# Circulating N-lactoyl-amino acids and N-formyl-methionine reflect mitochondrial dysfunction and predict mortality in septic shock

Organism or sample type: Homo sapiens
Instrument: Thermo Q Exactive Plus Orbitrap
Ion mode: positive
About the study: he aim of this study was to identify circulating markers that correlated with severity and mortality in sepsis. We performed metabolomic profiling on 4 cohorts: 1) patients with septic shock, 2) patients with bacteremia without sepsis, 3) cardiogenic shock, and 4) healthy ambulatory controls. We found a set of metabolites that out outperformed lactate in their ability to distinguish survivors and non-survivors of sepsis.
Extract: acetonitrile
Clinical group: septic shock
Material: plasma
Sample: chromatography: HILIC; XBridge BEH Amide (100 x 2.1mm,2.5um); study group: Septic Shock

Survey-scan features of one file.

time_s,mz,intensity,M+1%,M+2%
413,473.149,4.7e5,19,-
413,451.203,3.9e5,28,-
413,451.167,2.9e5,-,-
413,282.058,2.3e5,-,-
413,169.061,1.3e5,-,-
413,318.153,9.8e4,-,-
413,73.076,9.0e4,-,-
413,263.088,7.6e4,-,-
413,159.113,7.3e4,-,-
413,198.037,6.6e4,-,-
414,555.053,5.5e5,-,-
414,75.055,4.0e5,-,-
414,80.050,3.4e5,-,-
414,343.217,3.0e5,-,-
414,351.213,2.6e5,-,-
414,357.233,1.3e5,-,-
414,387.151,7.3e4,-,-
414,131.118,6.6e4,-,-
415,88.076,5.9e5,-,-
415,114.091,5.0e5,-,-
415,375.008,4.3e5,14,-
415,342.189,1.5e5,-,-
417,350.229,1.7e5,-,-
417,232.140,1.6e5,-,-
417,215.016,1.5e5,-,-
417,129.102,1.4e5,-,-
417,689.082,9.7e4,-,-
417,356.249,7.1e4,-,-
418,301.170,1.2e6,5,-
418,191.103,7.7e5,10,-
418,132.077,7.6e5,6,4
418,337.061,6.7e5,12,-
418,114.066,4.7e5,-,-
418,241.070,2.6e5,21,-
418,367.991,1.7e5,-,-
418,522.203,1.6e5,-,-
418,85.040,1.5e5,-,-
418,527.158,1.4e5,-,-
418,300.167,8.3e4,-,-
418,99.067,8.1e4,-,-
418,302.020,7.5e4,-,-
418,277.139,6.6e4,-,-
419,177.087,1.2e6,-,-
419,88.076,6.5e5,-,-
419,118.123,4.1e5,-,-
419,239.139,2.7e5,-,-
419,359.043,2.1e5,-,-
419,451.005,1.4e5,-,-
419,218.150,1.2e5,-,-
419,318.130,6.7e4,-,-
419,194.102,6.6e4,-,-
420,171.096,5.4e5,-,-
420,332.193,3.7e5,-,-
420,396.990,1.2e5,-,-
420,472.987,1.1e5,-,-
420,137.071,9.2e4,-,-
420,494.968,6.5e4,-,-
423,247.140,4.0e5,-,-
423,297.175,2.9e5,-,-
423,219.134,2.9e5,-,-
423,314.182,1.4e5,-,-
423,171.090,8.5e4,-,-
423,255.134,7.7e4,-,-
423,318.177,7.5e4,-,-
423,324.165,6.8e4,-,-
424,291.155,6.4e5,15,-
424,304.162,1.9e5,-,-
424,359.124,1.8e5,15,-
424,331.147,1.7e5,-,-
424,257.074,1.4e5,-,-
424,84.081,1.3e5,-,-
424,176.103,1.2e5,-,-
424,157.074,1.1e5,-,-
424,430.162,1.0e5,-,-
424,227.064,8.9e4,-,-
424,571.069,8.7e4,-,-
424,178.090,7.5e4,-,-
424,593.050,7.3e4,-,-
425,110.071,1.4e6,5,-
425,284.995,3.3e5,-,-
425,306.977,1.1e5,-,-
425,389.973,8.5e4,-,-
426,263.013,1.4e6,6,10
426,84.044,4.9e5,-,-
428,278.987,6.2e5,6,12
428,322.077,9.8e4,-,-
428,255.047,8.4e4,-,-
429,120.011,1.3e5,-,-
429,148.061,1.3e5,-,-
429,266.161,7.6e4,-,-
430,204.134,1.3e6,8,-
430,724.723,1.1e6,76,-
430,120.066,5.0e5,5,-
430,225.123,4.4e5,12,-
430,104.071,3.9e5,-,-
430,133.061,3.6e5,-,-
430,109.060,3.0e5,-,-
430,193.010,2.8e5,-,-
430,226.116,2.8e5,-,-
430,93.065,2.7e5,-,-
430,223.075,2.3e5,-,-
430,144.102,2.3e5,-,-
430,192.033,1.9e5,-,-
430,106.050,1.8e5,-,-
430,166.086,1.6e5,-,-
430,90.055,1.5e5,-,-
430,182.081,1.5e5,-,-
430,132.102,1.5e5,-,-
430,290.146,1.2e5,-,-
430,242.090,1.1e5,-,-
430,120.081,7.9e4,-,-
430,76.039,7.4e4,-,-
431,302.135,8.6e5,13,-
431,178.059,1.3e5,-,-
431,169.058,1.2e5,-,-
431,239.001,7.5e4,-,-
431,245.057,7.2e4,-,-
431,155.043,7.0e4,-,-
431,281.048,6.9e4,-,-
431,224.113,6.8e4,-,-
431,177.999,6.5e4,-,-
433,196.010,5.7e5,6,10
433,205.118,2.1e5,-,-
435,276.156,1.9e5,-,-
435,251.160,1.9e5,-,-
435,257.180,9.3e4,-,-
435,196.118,7.7e4,-,-
435,370.074,6.8e4,-,-
436,128.954,8.5e5,-,-
438,290.171,1.7e5,-,-
439,184.073,6.1e5,5,-
439,232.141,1.2e5,-,-
439,164.921,1.1e5,-,-
440,304.187,1.7e5,-,-
443,304.162,4.0e5,12,-
443,288.167,1.8e5,-,-
443,263.160,8.0e4,-,-
444,279.155,3.4e5,11,-
444,272.172,1.6e5,-,-
444,290.146,9.7e4,-,-
444,234.918,7.1e4,-,-
447,184.108,2.7e5,11,-
447,276.155,2.4e5,14,-
448,128.954,1.1e6,-,-
448,144.928,2.8e5,-,-
448,262.140,1.1e5,-,-
449,168.946,1.0e5,-,-
449,71.060,7.9e4,-,-
452,172.108,2.4e5,-,-
452,71.060,1.1e5,-,-
453,204.148,6.7e5,7,-
453,70.065,1.3e5,-,-
453,188.115,9.8e4,-,-
453,155.129,7.5e4,-,-
453,375.224,7.1e4,-,-
454,225.132,8.5e4,-,-
456,244.165,1.7e5,13,-
456,203.138,1.5e5,24,-
456,203.249,6.6e4,-,-
457,399.144,3.7e5,16,-
457,262.907,3.1e5,-,-
457,158.129,2.7e5,-,-
457,180.904,2.0e5,-,-
457,186.912,2.0e5,-,-
457,236.998,1.7e5,-,-
457,284.889,1.0e5,-,-
457,146.980,8.6e4,-,-
457,226.904,7.1e4,-,-
457,218.150,6.7e4,-,-
457,457.022,6.3e4,-,-
459,242.642,6.9e4,-,-
462,88.076,5.8e5,-,-
462,142.939,1.0e5,-,-
464,233.150,1.0e5,-,-
467,164.930,7.6e5,-,-
468,142.948,1.2e6,-,-
468,188.139,2.4e5,9,-
468,242.907,8.0e4,-,-
468,214.032,7.6e4,-,-
470,175.144,2.0e5,-,-
474,221.150,4.7e5,9,-
474,289.151,1.1e5,-,-
475,293.171,8.0e4,-,-
476,300.892,1.1e5,-,-
476,204.134,7.0e4,-,-
477,75.055,5.2e5,-,-
477,220.925,2.4e5,-,-
477,158.922,1.4e5,-,-
477,174.124,1.0e5,-,-
477,278.881,7.9e4,-,-
477,465.968,6.4e4,-,-
479,70.065,3.9e5,-,-
479,74.096,3.4e5,-,-
479,134.101,2.1e5,-,-
482,70.065,5.9e5,-,-
482,85.076,1.4e5,-,-
482,148.108,6.9e4,-,-
484,127.098,1.5e6,5,-
484,175.125,7.8e5,-,-
484,219.083,4.5e5,-,-
484,112.087,2.7e5,-,-
484,175.040,2.4e5,-,-
484,145.108,2.3e5,-,-
484,295.078,1.8e5,-,-
484,175.147,1.2e5,-,-
484,235.057,1.0e5,-,-
484,129.114,8.8e4,-,-
484,98.071,8.6e4,-,-
484,146.093,7.3e4,-,-
484,253.096,6.9e4,-,-
485,88.076,6.3e5,-,-
485,155.079,3.1e5,-,-
485,132.077,2.6e5,-,-
485,213.075,2.4e5,-,-
485,177.061,2.0e5,-,-
485,371.212,1.7e5,-,-
485,176.389,1.0e5,-,-
485,275.038,1.0e5,-,-
485,179.090,8.8e4,-,-
485,73.063,7.5e4,-,-
485,137.071,6.6e4,-,-
486,158.093,8.3e5,8,-
486,349.231,5.9e5,13,-
486,75.055,5.1e5,-,-
486,130.050,3.9e5,-,-
486,252.134,2.9e5,10,-
486,157.108,2.0e5,-,-
486,123.594,1.1e5,-,-
486,114.103,1.1e5,-,-
486,365.188,1.1e5,-,-
486,173.863,8.6e4,-,-
486,173.103,7.3e4,-,-
486,87.079,7.2e4,-,-
486,119.086,6.6e4,-,-
486,130.159,6.5e4,-,-
487,70.065,6.5e5,8,-
487,98.096,6.4e5,-,-
487,114.091,5.4e5,-,-
487,279.159,8.9e4,-,-
488,175.111,1.2e6,-,-
488,127.098,1.1e6,-,-
488,99.092,5.8e5,-,-
488,100.076,2.4e5,-,-
488,97.076,1.3e5,-,-
488,119.090,1.1e5,-,-
488,218.150,1.1e5,-,-
488,337.182,1.0e5,-,-
488,98.060,9.0e4,-,-
488,375.138,8.1e4,-,-
490,183.110,8.7e5,7,-
490,162.126,4.4e5,6,-
490,148.110,2.6e5,-,-
490,147.107,2.4e5,-,-
490,359.164,2.3e5,15,-
490,147.108,2.1e5,-,-
490,311.035,2.1e5,-,-
490,303.069,2.0e5,-,-
490,205.092,2.0e5,-,-
490,74.024,1.5e5,-,-
490,130.081,1.3e5,-,-
490,351.198,1.3e5,-,-
490,130.082,1.2e5,-,-
490,192.080,1.0e5,-,-
490,479.123,9.6e4,-,-
490,373.180,9.4e4,-,-
490,199.084,8.3e4,-,-
490,527.251,7.7e4,-,-
490,159.611,7.3e4,-,-
490,130.105,6.7e4,-,-
490,321.250,6.6e4,-,-
490,345.148,6.5e4,-,-
491,102.091,1.4e6,6,-
491,74.096,3.3e5,-,-
491,80.050,2.8e5,-,-
491,143.118,1.4e5,-,-
491,175.085,8.8e4,-,-
492,98.097,1.1e6,7,-
492,129.102,7.6e5,8,-
492,128.071,6.1e5,6,9
492,114.091,5.1e5,-,-
492,113.107,4.3e5,-,-
492,161.136,4.1e5,-,-
492,114.066,3.5e5,-,-
492,289.054,3.3e5,9,-
492,161.134,3.0e5,-,-
492,293.218,2.0e5,-,-
492,142.086,1.8e5,-,-
492,190.157,1.7e5,-,-
492,207.051,1.7e5,-,-
492,281.087,1.4e5,-,-
492,117.102,1.1e5,-,-
492,177.126,9.8e4,-,-
492,161.140,9.6e4,-,-
492,146.081,9.1e4,-,-
492,161.061,8.4e4,-,-
492,315.200,7.9e4,-,-
493,191.077,1.4e6,-,-
493,134.101,5.7e5,-,-
493,192.143,2.1e5,-,-
493,144.982,1.9e5,-,-
493,116.090,1.3e5,-,-
493,85.065,1.2e5,-,-
493,279.203,1.1e5,-,-
493,112.076,1.0e5,-,-
493,101.107,9.8e4,-,-
493,133.102,7.8e4,-,-
493,144.138,7.4e4,-,-
493,178.127,6.7e4,-,-
493,307.234,6.6e4,-,-
493,161.059,6.4e4,-,-
496,102.091,1.1e6,-,-
496,260.197,5.5e5,10,-
496,179.128,3.4e5,20,-
496,357.249,3.1e5,20,-
496,185.069,2.3e5,-,-
496,327.009,1.0e5,-,-
496,175.199,7.5e4,-,-
497,144.102,5.8e5,-,-
497,492.115,1.2e5,25,-
497,255.145,7.5e4,-,-
498,74.096,3.1e5,-,-
498,147.108,2.0e5,-,-
498,430.995,7.4e4,-,-
499,126.091,1.9e5,-,-
499,514.097,1.3e5,30,-
499,72.081,1.0e5,-,-
499,231.069,8.9e4,-,-
499,273.080,8.4e4,-,-
499,387.030,8.2e4,-,-
499,287.244,7.2e4,-,-
499,137.071,6.9e4,-,-
499,536.079,6.7e4,-,-
501,163.108,1.1e5,-,-
501,134.094,7.6e4,-,-
501,409.013,6.8e4,-,-
503,185.129,6.7e4,-,-
504,175.042,7.3e4,-,-
507,175.144,1.3e6,-,-
508,309.166,1.2e5,19,-
509,88.076,6.0e5,-,-
514,129.139,1.2e5,-,-
516,176.142,3.5e5,6,-
516,130.123,3.4e5,9,-
516,197.126,2.4e5,10,-
516,158.118,1.0e5,-,-
516,186.912,7.9e4,-,-
516,295.103,7.1e4,-,-
524,170.092,1.4e6,-,-
524,128.954,5.5e5,-,-
524,110.071,3.3e5,-,-
526,114.066,3.4e5,-,-
527,298.187,4.2e5,15,-
532,189.087,1.3e5,-,-
537,159.149,4.2e5,8,-
538,236.096,6.4e4,-,-
541,130.050,6.2e5,-,-
541,128.954,5.1e5,-,-
541,487.950,1.9e5,13,-
541,302.020,1.2e5,-,-
541,405.947,9.9e4,-,-
541,324.002,7.6e4,-,-
541,363.036,6.9e4,-,-
547,344.014,1.8e5,-,-
552,315.065,7.0e4,-,-
555,147.077,8.7e5,-,-
555,104.071,3.6e5,-,-
555,331.054,2.8e5,13,-
555,465.968,2.5e5,-,-
555,443.986,2.0e5,-,-
556,367.991,7.9e5,11,2
556,235.093,7.2e5,-,-
556,177.087,6.5e5,-,-
556,128.954,4.9e5,-,-
556,389.973,3.6e5,-,-
556,347.013,3.3e5,-,-
556,383.965,1.2e5,-,-
556,509.932,7.4e4,-,-
566,128.954,5.1e5,-,-
573,147.077,7.3e5,-,-
579,128.954,5.7e5,-,-
588,128.954,6.0e5,-,-
588,132.077,8.8e4,-,-
599,144.928,1.8e5,-,-
605,128.954,6.3e5,-,-
605,339.038,7.5e4,-,-
608,132.077,7.7e4,-,-
615,142.948,9.3e5,-,-
615,164.930,4.1e5,-,-
615,132.077,6.5e4,-,-
622,132.077,6.5e4,-,-
628,242.907,8.0e4,-,-
635,104.992,1.1e5,-,-
657,147.113,7.4e5,-,-
665,220.925,3.5e5,-,-
665,236.899,6.4e4,-,-
673,262.907,1.7e5,-,-
673,340.884,8.2e4,-,-
677,175.119,8.3e5,-,-
677,128.954,5.1e5,-,-
677,300.892,1.4e5,-,-
